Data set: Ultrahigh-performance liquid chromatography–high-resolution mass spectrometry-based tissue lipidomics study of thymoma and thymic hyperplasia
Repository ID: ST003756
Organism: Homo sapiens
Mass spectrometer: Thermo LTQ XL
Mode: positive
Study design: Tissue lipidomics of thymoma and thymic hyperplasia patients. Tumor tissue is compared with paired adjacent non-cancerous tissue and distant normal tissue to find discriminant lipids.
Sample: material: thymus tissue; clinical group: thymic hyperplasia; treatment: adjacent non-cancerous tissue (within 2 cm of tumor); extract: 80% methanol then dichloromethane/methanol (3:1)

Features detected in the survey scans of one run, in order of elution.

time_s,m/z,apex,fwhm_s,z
834,430.396,3.1e3,8,-
834,272.259,1.6e3,16,-
834,255.945,1.6e3,16,-
834,682.487,1.4e3,19,-
835,385.360,6.1e3,10,-
835,684.203,2.4e3,30,-
835,459.442,1.8e3,15,-
836,384.321,4.9e3,26,-
836,401.409,4.4e3,23,-
836,406.917,3.0e3,90,-
836,312.363,2.8e3,81,-
836,429.459,2.4e3,14,-
836,384.301,2.2e3,10,-
836,160.133,1.5e3,12,-
837,384.330,6.5e3,8,-
837,302.306,2.4e3,121,-
838,428.336,4.0e3,29,-
838,384.392,3.0e3,12,-
838,572.441,2.2e3,27,-
838,225.197,1.7e3,13,-
838,404.313,1.5e3,10,-
839,429.377,6.3e3,19,-
839,338.318,3.0e3,44,-
839,790.569,2.1e3,7,-
839,764.574,2.0e3,14,-
839,243.989,1.8e3,13,-
839,283.839,1.5e3,11,-
840,384.325,6.7e3,32,-
840,197.027,2.1e3,10,-
840,494.431,1.6e3,32,-
841,384.312,4.3e3,20,-
841,227.165,3.2e3,7,-
841,323.176,2.5e3,23,-
841,458.402,2.4e3,49,-
841,270.316,2.3e3,29,-
841,315.478,1.8e3,13,-
841,198.129,1.7e3,5,-
842,431.383,3.1e3,27,-
842,498.462,2.4e3,44,-
842,151.061,2.1e3,78,-
842,383.338,2.1e3,12,-
842,185.165,1.9e3,9,-
842,241.538,1.8e3,5,-
842,406.321,1.5e3,8,-
843,200.080,6.1e3,30,-
843,126.055,5.7e3,10,-
843,229.200,3.3e3,26,-
843,936.301,3.0e3,7,-
843,132.113,2.5e3,14,-
843,831.884,2.4e3,7,-
843,257.109,1.6e3,10,-
843,429.242,1.6e3,5,-
843,190.098,1.4e3,8,-
844,429.439,3.6e3,14,-
844,370.295,1.7e3,11,-
844,294.207,1.4e3,10,-
845,145.017,4.1e3,7,-
845,416.373,3.0e3,78,-
845,384.399,2.8e3,20,-
845,128.070,2.4e3,147,-
845,103.094,2.3e3,17,-
845,414.269,2.2e3,14,-
845,389.397,2.0e3,37,-
845,287.961,1.6e3,8,-
845,364.342,1.4e3,7,-
846,488.393,3.2e3,35,-
846,198.124,2.3e3,11,-
846,457.444,2.3e3,13,-
846,274.258,1.5e3,10,-
847,338.328,7.2e3,36,-
847,368.425,6.6e3,56,1
847,472.447,2.4e3,36,-
847,198.132,2.1e3,29,-
847,143.154,1.8e3,15,-
848,429.367,4.9e3,26,1
848,384.379,4.0e3,21,-
848,284.332,3.4e3,30,-
848,429.445,3.0e3,16,-
848,406.337,2.9e3,8,-
848,384.393,2.6e3,9,-
848,330.264,2.1e3,26,-
848,790.672,1.8e3,20,-
849,710.527,4.1e3,9,-
849,384.307,3.7e3,24,-
849,429.365,3.5e3,23,-
849,429.452,3.2e3,12,-
849,124.039,2.8e3,43,-
849,429.358,2.6e3,16,-
849,435.327,1.7e3,16,-
849,197.129,1.7e3,8,-
849,201.009,1.6e3,13,-
850,339.333,4.0e3,56,-
850,362.326,2.2e3,56,-
852,429.373,5.8e3,27,-
852,664.457,4.2e3,19,-
852,121.119,4.0e3,9,-
852,355.368,2.8e3,49,-
852,161.107,2.4e3,62,-
853,274.018,3.2e3,113,-
853,322.238,2.6e3,43,-
853,298.347,2.5e3,52,-
853,315.493,2.0e3,4,-
853,177.037,1.4e3,11,-
853,258.041,1.4e3,9,-
854,516.425,4.8e3,15,-
854,386.360,3.3e3,20,-
854,113.071,2.4e3,12,-
854,237.086,1.7e3,8,-
855,385.340,5.8e3,37,-
855,151.035,5.6e3,16,-
855,105.069,2.0e3,31,-
855,360.323,1.8e3,9,-
855,211.093,1.7e3,9,-
855,200.164,1.7e3,8,-
855,132.113,1.6e3,7,-
856,676.679,5.1e3,23,-
856,384.401,2.3e3,4,-
856,518.456,2.2e3,21,-
856,163.133,1.8e3,18,-
856,346.906,1.6e3,8,-
856,792.850,1.5e3,5,-
857,295.004,2.3e3,25,-
858,384.366,6.8e3,21,-
858,200.081,6.6e3,27,-
858,384.383,3.4e3,35,-
858,698.254,3.3e3,72,1
858,146.081,3.0e3,19,-
858,487.038,2.7e3,20,-
858,369.430,2.2e3,9,-
858,414.358,2.1e3,22,-
858,426.321,1.9e3,27,-
858,333.335,1.8e3,17,-
858,434.360,1.8e3,7,-
859,781.673,2.8e3,27,-
859,464.372,2.5e3,59,-
859,471.379,1.6e3,8,-
859,240.181,1.6e3,20,-
860,200.083,4.8e3,10,-
860,227.165,4.1e3,15,-
860,551.302,2.4e3,18,-
860,371.316,2.0e3,8,-
860,336.311,2.0e3,15,-
860,225.196,1.6e3,9,-
861,181.102,3.1e3,42,-
861,147.055,2.2e3,6,-
861,190.854,1.8e3,15,-
861,103.124,1.8e3,9,-
861,787.604,1.8e3,6,-
861,389.396,1.7e3,6,-
862,200.085,2.9e3,15,-
862,380.316,2.8e3,74,-
862,458.402,2.6e3,61,-
862,204.124,2.0e3,10,-
862,114.110,1.7e3,9,-
862,357.356,1.7e3,6,-
863,213.005,4.9e3,5,-
863,229.199,2.7e3,18,-
863,218.060,2.5e3,19,-
863,328.285,2.3e3,28,-
863,686.557,2.1e3,41,-
863,860.899,2.0e3,13,-
863,201.008,1.7e3,10,-
864,385.366,3.0e3,23,-
864,922.289,2.9e3,24,-
864,241.549,2.4e3,26,-
864,105.069,2.3e3,27,-
864,384.398,2.3e3,18,-
864,270.207,2.1e3,19,-
864,658.526,2.1e3,11,-
864,490.425,1.6e3,9,-
865,780.669,5.6e3,13,-
865,209.097,3.2e3,11,-
865,791.561,3.2e3,58,-
865,425.373,2.3e3,65,-
865,315.493,2.2e3,14,-
866,338.319,4.7e3,16,-
866,192.138,2.0e3,39,-
866,684.202,1.8e3,17,-
866,325.221,1.8e3,6,-
867,494.565,6.0e3,38,-
867,431.418,2.5e3,12,-
867,386.359,2.5e3,7,-
867,310.311,2.4e3,10,-
867,144.066,2.0e3,11,-
867,384.297,1.8e3,16,-
867,744.562,1.6e3,8,-
868,778.655,3.5e3,71,1
868,158.118,3.4e3,79,-
868,337.330,2.5e3,15,-
868,593.597,2.0e3,21,-
869,429.435,4.6e3,8,-
869,832.238,3.1e3,8,-
869,384.306,2.8e3,10,-
869,432.415,2.1e3,32,-
869,136.062,2.1e3,57,-
869,594.582,1.6e3,6,-
870,121.120,5.4e3,21,-
870,1047.796,3.7e3,44,-
870,227.016,2.7e3,13,-
870,220.935,2.4e3,11,-
870,721.645,2.1e3,10,-
870,139.058,1.7e3,29,-
870,638.653,1.5e3,7,-
871,141.139,2.7e3,24,-
871,618.363,2.6e3,14,-
871,156.138,2.4e3,22,-
871,198.294,2.1e3,29,-
871,156.102,1.4e3,6,-
872,384.376,4.6e3,11,-
872,312.017,4.0e3,134,-
872,429.438,3.7e3,5,-
872,384.393,2.9e3,10,-
872,790.670,2.1e3,10,-
872,769.674,1.9e3,7,-
872,163.133,1.7e3,11,-
873,180.081,4.0e3,9,-
873,738.633,2.8e3,7,-
873,833.240,2.7e3,13,-
873,712.608,2.6e3,31,-
873,600.520,1.6e3,13,-
874,385.362,6.2e3,35,-
874,429.367,5.1e3,15,-
874,792.670,5.0e3,53,-
874,259.967,4.2e3,5,-
874,523.599,3.7e3,32,-
874,765.577,3.1e3,42,-
874,115.086,2.9e3,22,-
874,184.181,2.8e3,28,-
874,151.061,2.7e3,20,-
874,676.680,1.9e3,16,-
874,240.181,1.8e3,11,-
874,362.151,1.8e3,9,-
874,235.181,1.7e3,22,-
875,194.118,3.7e3,45,-
875,428.391,3.6e3,99,-
875,754.655,2.9e3,30,-
875,344.228,2.9e3,38,-
875,191.023,2.7e3,35,-
875,146.081,2.7e3,20,-
875,508.544,2.4e3,30,-
875,319.304,2.2e3,40,-
875,142.050,2.2e3,21,-
875,848.272,2.1e3,6,-
875,661.643,2.0e3,10,-
875,806.697,2.0e3,7,-
875,288.254,1.9e3,16,-
875,386.343,1.7e3,7,-
875,270.316,1.6e3,6,-
875,640.586,1.5e3,7,-
876,790.558,5.7e3,71,-
876,752.638,5.2e3,67,-
876,781.637,4.4e3,24,-
876,146.118,4.3e3,19,-
876,615.574,4.1e3,9,-
876,338.335,4.0e3,8,-
876,768.670,2.6e3,24,-
876,494.431,2.6e3,33,-
876,787.603,2.3e3,28,-
876,258.041,2.2e3,14,-
876,387.357,2.2e3,28,-
876,174.055,2.1e3,23,-
876,568.565,2.0e3,16,-
877,200.081,6.8e3,24,-
877,178.037,4.8e3,74,-
877,966.206,3.4e3,6,-
877,782.651,3.0e3,44,-
877,391.274,1.9e3,13,-
877,792.850,1.9e3,10,-
877,946.770,1.9e3,17,-
877,492.404,1.8e3,11,-
878,682.486,6.0e3,46,-
878,385.341,5.0e3,25,-
878,152.947,2.5e3,81,-
878,495.567,2.2e3,27,-
878,540.534,2.1e3,24,-
878,373.343,2.1e3,11,-
878,429.342,2.0e3,15,-
878,188.128,1.6e3,20,-
878,750.624,1.6e3,10,-
878,177.037,1.6e3,9,-
878,808.667,1.6e3,7,-
879,385.343,5.0e3,7,-
879,660.639,4.7e3,38,-
879,186.149,2.6e3,22,-
879,220.935,2.1e3,8,-
879,755.658,2.0e3,17,-
879,159.113,1.9e3,14,-
879,270.207,1.8e3,9,-
880,102.124,3.8e3,16,-
880,172.076,2.7e3,16,-
880,582.593,2.5e3,21,-
880,445.400,2.1e3,27,-
880,218.061,1.7e3,13,-
880,848.696,1.4e3,12,-
881,384.329,5.6e3,9,-
881,436.349,2.7e3,7,-
881,392.294,2.4e3,8,-
882,780.633,6.1e3,31,-
882,766.664,4.2e3,7,-
882,145.017,3.7e3,54,-
882,758.222,2.4e3,14,-
882,211.093,2.2e3,13,-
882,114.055,1.9e3,27,-
883,736.541,6.1e3,37,-
883,664.456,5.2e3,40,-
883,635.643,4.3e3,26,1
883,312.931,2.5e3,38,-
883,1000.786,2.4e3,11,-
883,141.138,2.3e3,11,-
883,736.607,2.0e3,11,-
883,144.081,1.9e3,14,-
883,796.668,1.8e3,11,-
883,316.965,1.8e3,9,-
884,191.086,5.5e3,45,-
884,792.683,3.9e3,7,-
884,966.221,3.7e3,10,-
884,550.628,3.2e3,23,1
884,724.607,2.5e3,35,-
884,156.150,2.1e3,6,-
884,315.501,2.1e3,14,-
884,398.988,2.0e3,10,-
884,850.713,1.7e3,8,-
884,235.181,1.7e3,7,-
884,490.424,1.6e3,12,-
884,607.368,1.5e3,11,-
885,429.366,4.2e3,22,-
885,384.316,4.0e3,11,-
885,786.600,3.5e3,28,-
885,821.707,2.9e3,29,-
885,620.529,2.8e3,22,-
885,487.039,2.5e3,73,-
885,229.200,2.4e3,18,-
885,846.621,2.1e3,15,-
885,551.298,2.0e3,6,3
885,204.123,1.8e3,11,-
885,323.176,1.6e3,11,-
885,283.839,1.4e3,12,-
886,151.035,7.1e3,60,-
886,232.050,3.4e3,62,-
886,629.554,2.7e3,20,-
886,391.274,2.3e3,8,-
886,190.098,2.2e3,41,-
886,310.311,1.8e3,10,-
886,667.508,1.6e3,10,-
886,779.658,1.5e3,7,-
887,429.441,5.2e3,9,-
887,168.123,4.6e3,23,-
887,430.396,3.4e3,33,-
887,996.310,3.2e3,17,-
887,685.435,2.7e3,55,-
887,793.673,2.7e3,47,-
887,428.396,2.5e3,9,-
887,516.425,2.5e3,25,-
887,472.447,2.3e3,22,-
887,179.064,2.1e3,13,-
887,701.412,2.0e3,11,-
887,635.501,1.9e3,13,-
887,607.382,1.5e3,7,-
889,1046.793,5.5e3,39,-
889,773.274,5.3e3,27,-
889,431.419,4.0e3,18,-
889,124.039,3.2e3,12,-
889,113.071,3.0e3,103,-
889,1091.851,2.7e3,11,-
889,340.925,2.4e3,14,-
889,270.316,1.9e3,15,-
889,430.372,1.6e3,7,-
890,429.431,6.8e3,46,-
890,430.420,3.9e3,46,-
890,102.131,3.7e3,8,-
890,753.642,3.4e3,23,-
890,161.108,2.6e3,16,-
890,172.076,2.6e3,7,-
890,198.124,2.1e3,10,-
890,322.238,1.5e3,7,-
890,725.612,1.4e3,6,-
891,738.623,5.7e3,40,1
891,338.320,4.5e3,18,-
891,740.639,3.7e3,32,-
891,726.623,3.3e3,33,-
891,618.378,2.5e3,14,-
891,110.008,2.4e3,12,-
891,665.458,2.1e3,12,-
891,105.042,2.1e3,19,-
891,471.378,2.1e3,18,-
892,764.573,5.6e3,35,-
892,213.006,3.9e3,11,-
892,737.546,3.9e3,12,-
892,774.271,3.3e3,20,1
892,384.379,2.9e3,15,-
892,362.151,2.1e3,12,-
892,450.297,1.9e3,11,-
893,294.982,3.7e3,68,-
893,568.565,3.2e3,27,-
893,103.094,2.5e3,42,-
893,241.557,2.3e3,14,-
893,192.138,2.2e3,19,-
893,198.136,1.9e3,4,-
894,765.641,4.4e3,13,-
894,209.097,3.3e3,34,-
